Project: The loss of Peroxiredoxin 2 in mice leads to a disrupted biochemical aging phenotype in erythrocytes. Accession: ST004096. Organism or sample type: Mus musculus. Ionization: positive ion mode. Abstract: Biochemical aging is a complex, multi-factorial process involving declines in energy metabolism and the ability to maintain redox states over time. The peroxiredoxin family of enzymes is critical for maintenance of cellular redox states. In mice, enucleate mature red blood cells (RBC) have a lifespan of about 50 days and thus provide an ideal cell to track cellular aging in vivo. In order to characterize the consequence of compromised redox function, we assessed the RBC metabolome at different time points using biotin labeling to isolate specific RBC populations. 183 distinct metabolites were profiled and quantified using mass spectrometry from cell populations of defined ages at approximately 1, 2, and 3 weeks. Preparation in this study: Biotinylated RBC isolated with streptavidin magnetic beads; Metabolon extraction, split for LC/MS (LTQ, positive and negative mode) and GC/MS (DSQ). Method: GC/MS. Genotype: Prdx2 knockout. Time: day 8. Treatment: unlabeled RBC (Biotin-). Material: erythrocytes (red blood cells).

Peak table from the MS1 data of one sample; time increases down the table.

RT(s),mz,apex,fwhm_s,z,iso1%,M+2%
883,450.5,1.6e5,1,-,-,-
883,464.0,1.6e5,2,-,-,-
883,289.3,1.2e5,2,-,-,-
883,431.1,8.7e4,6,-,-,-
883,291.2,8.4e4,2,-,-,-
883,87.9,7.3e4,1,-,-,-
883,441.1,6.9e4,2,-,-,-
883,202.2,3.1e5,2,-,-,-
883,212.1,2.4e5,2,-,-,-
883,449.2,2.0e5,2,-,-,-
883,244.7,1.8e5,2,-,-,-
883,312.4,1.7e5,2,-,-,-
883,315.5,1.5e5,1,-,-,-
883,222.4,1.5e5,2,-,-,-
883,415.1,1.4e5,3,-,-,-
883,345.3,1.1e5,2,-,-,-
883,279.5,1.1e5,2,-,-,-
883,268.1,1.0e5,3,-,-,-
883,350.6,9.6e4,1,-,-,-
883,401.0,9.4e4,5,-,-,-
883,288.3,9.3e4,1,-,-,-
883,323.2,8.4e4,3,-,-,-
883,316.6,7.8e4,1,-,-,-
883,322.1,7.4e4,2,-,-,-
884,168.2,3.1e5,2,-,-,-
884,231.3,3.1e5,2,-,-,-
884,299.2,3.0e5,2,-,-,-
884,300.2,2.6e5,2,-,-,-
884,154.1,2.5e5,2,-,-,-
884,194.2,2.5e5,2,-,-,-
884,180.2,2.4e5,2,-,-,-
884,140.2,1.9e5,2,-,-,-
884,102.2,1.8e5,1,-,-,-
884,243.4,1.8e5,2,-,-,-
884,456.6,1.7e5,1,-,-,-
884,287.4,1.6e5,2,-,-,-
884,60.1,1.5e5,2,-,-,-
884,345.6,1.4e5,2,-,-,-
884,357.3,1.3e5,4,-,-,-
884,321.1,1.3e5,1,-,-,-
884,298.4,1.2e5,1,-,-,-
884,258.4,1.2e5,2,-,-,-
884,285.3,1.2e5,2,-,-,-
884,239.1,1.2e5,3,-,-,-
884,272.4,1.2e5,2,-,-,-
884,454.6,1.1e5,1,-,-,-
884,455.6,1.1e5,2,-,-,-
884,361.4,1.0e5,2,-,-,-
884,286.3,9.7e4,1,-,-,-
884,317.4,9.5e4,2,-,-,-
884,461.2,9.4e4,2,-,-,-
884,425.4,8.1e4,1,-,-,-
884,362.7,7.9e4,2,-,-,-
884,226.2,7.8e4,2,-,-,-
884,363.2,7.5e4,2,-,-,-
884,224.3,7.3e4,2,-,-,-
884,453.4,7.0e4,1,-,-,-
884,452.2,6.8e4,1,-,-,-
884,103.5,3.1e5,2,-,-,-
884,352.7,3.0e5,1,-,-,-
884,351.3,3.0e5,1,-,-,-
884,182.2,2.9e5,1,-,-,-
884,232.2,2.7e5,2,-,-,-
884,184.3,2.6e5,2,-,-,-
884,311.3,2.5e5,1,-,-,-
884,457.4,2.5e5,1,-,-,-
884,313.3,2.4e5,1,-,-,-
884,65.1,2.4e5,1,-,-,-
884,211.2,2.3e5,1,-,-,-
884,170.2,2.3e5,1,-,-,-
884,251.0,2.0e5,1,-,-,-
884,253.3,1.9e5,1,-,-,-
884,363.9,1.9e5,1,-,-,-
884,314.3,1.9e5,2,-,-,-
884,300.5,1.8e5,1,-,-,-
884,244.3,1.8e5,2,-,-,-
884,240.3,1.7e5,2,-,-,-
884,442.6,1.7e5,1,-,-,-
884,230.3,1.7e5,1,-,-,-
884,430.1,1.6e5,5,-,-,-
884,271.2,1.6e5,2,-,-,-
884,250.2,1.5e5,2,-,-,-
884,252.1,1.5e5,2,-,-,-
884,242.4,1.5e5,2,-,-,-
884,455.9,1.4e5,2,-,-,-
884,222.1,1.4e5,3,-,-,-
884,322.6,1.4e5,2,-,-,-
884,350.0,1.4e5,1,-,-,-
884,324.2,1.3e5,2,-,-,-
884,272.1,1.3e5,2,-,-,-
884,416.4,1.3e5,1,1,30,-
884,87.1,1.3e5,2,-,-,-
884,210.1,1.3e5,1,-,-,-
884,364.6,1.3e5,1,-,-,-
884,284.2,1.3e5,2,-,-,-
884,269.1,1.3e5,2,-,-,-
884,223.1,1.2e5,2,-,-,-
884,225.3,1.1e5,2,-,-,-
884,366.2,1.1e5,2,-,-,-
884,297.1,1.0e5,2,-,-,-
884,441.9,8.2e4,2,-,-,-
884,297.9,8.2e4,2,-,-,-
884,310.6,7.5e4,2,-,-,-
884,236.2,7.3e4,2,-,-,-
884,348.2,7.2e4,1,-,-,-
884,265.1,1.7e5,4,-,-,-
884,66.0,1.3e5,3,-,-,-
885,280.0,1.2e5,2,-,-,-
885,295.2,9.3e4,6,-,-,-
886,176.8,1.4e5,2,-,-,-
886,76.2,9.0e4,1,-,-,-
886,191.9,1.4e5,2,-,-,-
886,251.2,1.0e5,2,-,-,-
886,238.8,6.7e4,2,-,-,-
886,189.1,9.4e4,2,-,-,-
886,310.8,7.9e4,2,-,-,-
887,327.4,1.2e5,2,-,-,-
887,106.6,1.0e5,3,-,-,-
887,279.4,8.7e4,1,-,-,-
887,203.8,8.2e4,4,-,-,-
887,402.2,7.2e4,1,-,-,-
888,264.7,1.2e5,5,-,-,-
888,416.2,7.8e4,3,-,-,-
888,248.7,9.8e4,2,-,-,-
888,103.1,9.6e4,6,-,-,-
888,311.2,6.8e4,1,-,-,-
888,340.6,2.5e5,2,-,-,-
888,299.0,1.1e5,3,-,-,-
888,144.4,6.9e4,2,-,-,-
888,179.1,1.6e5,1,-,-,-
888,96.8,1.1e5,5,-,-,-
888,279.7,1.1e5,4,-,-,-
888,252.6,7.3e4,1,-,-,-
889,118.0,8.1e4,2,-,-,-
889,176.1,7.9e4,3,-,-,-
889,115.0,7.5e4,4,-,-,-
889,265.1,1.6e5,7,-,-,-
889,193.9,6.8e4,5,-,-,-
889,71.9,1.2e5,2,-,-,-
889,253.2,8.8e4,6,-,-,-
889,218.9,8.7e4,3,-,-,-
889,313.0,7.9e4,5,-,-,-
890,266.6,1.3e5,1,-,-,-
890,400.8,8.1e4,2,-,-,-
890,204.3,1.4e5,4,-,-,-
890,383.1,7.4e4,1,-,-,-
890,431.1,6.7e4,5,-,-,-
890,85.2,6.6e4,3,-,-,-
891,118.6,7.4e4,2,-,-,-
891,399.2,7.1e4,1,-,-,-
891,280.1,1.6e5,8,-,-,-
891,205.7,2.2e5,3,-,-,-
891,67.0,7.5e4,3,-,-,-
892,429.8,7.8e4,2,-,-,-
892,279.2,1.0e5,3,-,-,-
892,339.3,8.3e4,5,-,-,-
892,178.1,7.8e4,2,-,-,-
892,117.4,7.5e4,4,-,-,-
892,239.1,7.9e4,2,-,-,-
892,254.1,7.2e4,2,-,-,-
893,146.2,1.2e5,2,-,-,-
893,401.1,9.7e4,5,-,-,-
893,90.8,7.4e4,1,-,-,-
893,237.0,7.3e4,2,-,-,-
893,253.2,1.4e5,2,-,-,-
893,344.1,7.0e4,1,-,-,-
893,116.7,8.9e4,2,-,-,-
894,222.1,9.3e4,3,-,-,-
894,194.2,8.5e4,3,-,-,-
894,163.1,8.0e4,3,-,-,-
894,280.4,2.2e5,2,-,-,-
894,414.7,1.4e5,3,-,-,-
894,295.2,8.6e4,2,-,-,-
894,190.6,9.2e4,2,-,-,-
894,354.5,6.7e4,2,-,-,-
895,279.6,7.8e4,6,-,-,-
895,204.1,1.1e5,1,-,-,-
895,324.4,9.5e4,4,-,-,-
895,202.7,9.6e4,1,-,-,-
895,219.1,9.0e4,2,-,-,-
895,81.3,6.6e4,2,-,-,-
896,220.8,1.4e5,2,-,-,-
896,264.4,7.9e4,2,-,-,-
896,204.5,1.3e5,2,-,-,-
896,324.0,1.0e5,1,-,-,-
896,340.0,1.1e5,1,-,-,-
896,328.0,1.1e5,2,-,-,-
896,339.0,8.5e4,2,-,-,-
897,266.2,1.5e5,1,-,-,-
897,399.0,6.7e4,4,-,-,-
897,176.2,8.6e4,2,-,-,-
897,284.1,6.9e4,1,-,-,-
897,195.1,9.4e4,3,-,-,-
898,268.1,9.2e4,1,-,-,-
898,129.1,9.2e4,2,-,-,-
898,491.1,7.4e4,1,-,-,-
898,340.7,2.9e5,2,-,-,-
898,204.2,8.1e4,2,-,-,-
898,131.1,1.1e5,4,-,-,-
898,429.5,1.1e5,2,-,-,-
